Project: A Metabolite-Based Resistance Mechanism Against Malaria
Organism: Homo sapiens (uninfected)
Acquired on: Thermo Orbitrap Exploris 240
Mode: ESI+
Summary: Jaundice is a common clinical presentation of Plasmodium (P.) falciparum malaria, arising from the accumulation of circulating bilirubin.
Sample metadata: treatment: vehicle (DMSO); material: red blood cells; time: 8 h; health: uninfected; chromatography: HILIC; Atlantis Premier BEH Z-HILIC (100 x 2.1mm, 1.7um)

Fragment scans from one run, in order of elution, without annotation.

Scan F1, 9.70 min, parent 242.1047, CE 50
m/z	intensità
70.0652	0.94
131.1182	1.00
133.1246	0.91
177.9525	0.52
181.7831	0.55

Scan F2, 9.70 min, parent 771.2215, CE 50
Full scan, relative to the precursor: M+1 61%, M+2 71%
m/z	intensità
234.9668	0.02
262.9989	0.02
264.9790	0.04
293.0100	0.05
295.0255	1.00
336.0525	0.05
533.1243	0.20

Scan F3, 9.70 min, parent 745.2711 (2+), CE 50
m/z	intensità
205.7478	0.14
261.0874	1.00
277.0622	0.50
388.5736	0.16
418.1969	0.15
507.1700	0.25
510.1699	0.13

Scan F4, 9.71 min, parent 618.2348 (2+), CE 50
m/z	intensità
132.0590	0.62
261.0874	1.00
345.6082	0.57
889.4374	0.61

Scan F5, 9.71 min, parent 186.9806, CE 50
m/z	intensità
63.9919	0.71
75.0275	0.63
108.0013	0.79
118.9672	1.00
119.9752	0.85

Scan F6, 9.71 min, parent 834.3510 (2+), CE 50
m/z	intensità
153.5370	0.16
166.2986	0.16
167.7374	0.17
226.9970	0.15
239.1054	1.00
240.1084	0.25
375.5425	0.18
406.8289	0.18
409.8554	0.15

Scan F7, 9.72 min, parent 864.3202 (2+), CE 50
m/z	intensità
154.6227	0.07
261.0882	1.00
262.0909	0.14
277.0605	0.45
279.0591	0.08
499.1900	0.11

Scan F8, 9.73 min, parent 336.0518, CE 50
m/z	intensità
83.6355	1.00
149.1069	0.90
207.1687	0.93
222.5209	0.81

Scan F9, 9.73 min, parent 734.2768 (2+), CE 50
m/z	intensità
229.8386	0.05
239.1063	1.00
270.6610	0.05
277.0527	0.56
295.0637	0.09
314.7088	0.05
317.8578	0.05
318.0831	0.06
415.3790	0.05
515.1501	0.59
1129.9219	0.05
1214.4738	0.05

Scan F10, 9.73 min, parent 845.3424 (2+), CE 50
m/z	intensità
239.1062	1.00
261.0878	0.84
406.7501	0.12

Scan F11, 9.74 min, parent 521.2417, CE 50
m/z	intensità
146.8827	0.17
247.1232	0.17
269.9615	0.17
283.0694	1.00

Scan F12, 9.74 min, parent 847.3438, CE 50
m/z	intensità
239.1065	1.00
261.0894	0.49
323.2542	0.58
338.3333	0.56

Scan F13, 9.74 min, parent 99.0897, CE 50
m/z	intensità
41.3904	1.00
41.7588	0.97
44.6731	0.94
45.6712	0.87
54.1005	0.89
68.5358	0.95
70.4948	0.77
72.9799	0.86
80.7252	0.80

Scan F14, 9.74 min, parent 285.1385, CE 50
m/z	intensità
64.9485	0.14
239.1056	0.24
240.1094	1.00
241.1019	0.96

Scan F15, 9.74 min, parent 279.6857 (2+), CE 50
m/z	intensità
69.4126	0.42
84.0810	0.47
86.0759	0.52
120.0805	0.65
179.3943	0.41
189.8403	0.46
206.1513	0.46
238.2393	0.46
279.6862	1.00
299.5894	0.52
371.4433	0.41
394.7985	0.41

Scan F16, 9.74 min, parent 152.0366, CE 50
m/z	intensità
42.0339	0.26
63.9528	0.10
70.0650	1.00
75.0626	0.10
152.0375	0.93

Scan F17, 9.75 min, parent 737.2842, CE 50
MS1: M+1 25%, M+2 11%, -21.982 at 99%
m/z	intensità
157.1334	0.04
261.0877	1.00

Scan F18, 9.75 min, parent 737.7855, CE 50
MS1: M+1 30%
m/z	intensità
157.1335	0.04
261.0878	1.00
262.0908	0.07

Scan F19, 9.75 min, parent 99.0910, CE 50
m/z	intensità
54.6672	0.89
69.0144	1.00
72.2160	0.99
77.2626	0.93
78.7627	0.94

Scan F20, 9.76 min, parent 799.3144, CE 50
m/z	intensità
207.9631	0.92
245.1902	0.82
250.9698	1.00
477.3885	0.76

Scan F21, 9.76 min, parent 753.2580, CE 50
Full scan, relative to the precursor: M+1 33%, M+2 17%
m/z	intensità
277.0610	1.00
295.0630	0.04
318.0807	0.03
515.1511	0.16

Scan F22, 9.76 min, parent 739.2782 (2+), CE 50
m/z	intensità
157.1337	0.05
261.0879	1.00
262.0908	0.18
263.0845	0.39
501.1849	0.03

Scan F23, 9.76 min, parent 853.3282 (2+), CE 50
m/z	intensità
239.1064	1.00
240.1058	0.12
259.7837	0.09
266.8393	0.08
277.0616	0.41
365.2270	0.08
488.5327	0.08
515.1522	0.20
535.1461	0.10
812.3392	0.10

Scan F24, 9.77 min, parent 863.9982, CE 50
m/z	intensità
102.9796	0.13
151.8090	0.11
156.9755	0.12
180.1726	0.12
261.0877	1.00
271.7839	0.13
277.0610	0.55
278.8839	0.12
718.6099	0.14

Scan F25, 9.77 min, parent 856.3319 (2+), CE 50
m/z	intensità
184.9633	0.24
261.0884	1.00
458.3795	0.24
582.6458	0.28
791.3971	0.25

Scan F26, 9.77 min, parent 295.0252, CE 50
m/z	intensità
66.0652	0.09
106.1242	0.09
151.8067	0.10
206.0867	0.09
295.0261	1.00

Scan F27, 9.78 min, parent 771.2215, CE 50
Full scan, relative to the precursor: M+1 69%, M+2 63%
m/z	intensità
234.9666	0.02
264.9781	0.03
293.0117	0.05
295.0255	1.00
336.0522	0.05
533.1245	0.20

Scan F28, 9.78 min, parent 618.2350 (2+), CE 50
m/z	intensità
169.5081	0.36
228.4196	0.45
228.9390	0.35
261.0880	1.00
286.6511	0.38
417.5214	0.40

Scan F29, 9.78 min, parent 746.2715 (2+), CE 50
m/z	intensità
160.7250	0.39
162.7007	0.38
228.4333	0.58
261.0869	1.00
277.0625	0.61
291.0406	0.38
538.1040	0.39
750.3529	0.40

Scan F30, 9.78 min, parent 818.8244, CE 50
m/z	intensità
154.2715	0.98
397.3885	1.00
